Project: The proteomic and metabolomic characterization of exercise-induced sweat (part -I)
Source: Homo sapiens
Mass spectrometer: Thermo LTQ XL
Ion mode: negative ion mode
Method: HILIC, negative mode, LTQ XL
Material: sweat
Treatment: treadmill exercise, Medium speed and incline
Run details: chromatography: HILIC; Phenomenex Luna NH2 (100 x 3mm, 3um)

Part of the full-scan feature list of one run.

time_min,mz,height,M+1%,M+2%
8.86,109.041,2.2e4,-,-
8.88,136.052,3.1e4,-,-
8.88,186.814,2.4e4,-,-
8.89,129.056,3.8e4,-,-
8.97,136.052,2.2e4,-,-
9.01,109.041,3.1e4,-,-
9.07,137.010,2.4e4,-,-
9.08,135.031,2.8e4,-,-
9.17,109.041,2.9e4,-,-
9.18,136.052,2.3e4,-,-
9.19,186.815,2.3e4,-,-
9.19,104.036,6.5e4,-,-
9.20,135.031,3.4e4,-,-
9.24,186.794,2.2e4,-,-
9.26,107.045,2.6e4,-,-
9.29,186.796,2.5e4,-,-
9.29,166.015,2.2e4,-,-
9.31,107.026,2.1e4,-,-
9.35,109.041,3.3e4,-,-
9.41,136.052,2.4e4,-,-
9.42,107.045,2.0e4,-,-
9.42,109.041,2.4e4,-,-
9.48,186.812,2.2e4,-,-
9.60,109.041,3.9e4,-,-
9.68,136.052,2.8e4,-,-
9.69,135.031,3.6e4,-,-
9.82,136.052,3.1e4,-,-
9.86,186.806,2.2e4,-,-
9.92,107.025,2.4e4,-,-
9.93,136.052,2.2e4,-,-
9.95,186.819,2.1e4,-,-
9.97,135.031,2.7e4,-,-
10.05,135.030,2.6e4,-,-
10.05,107.045,2.6e4,-,-
10.06,136.052,2.9e4,-,-
10.06,107.025,2.6e4,-,-
10.12,136.052,3.6e4,-,-
10.12,107.026,2.7e4,-,-
10.12,174.957,2.4e4,-,-
10.13,186.808,2.8e4,-,-
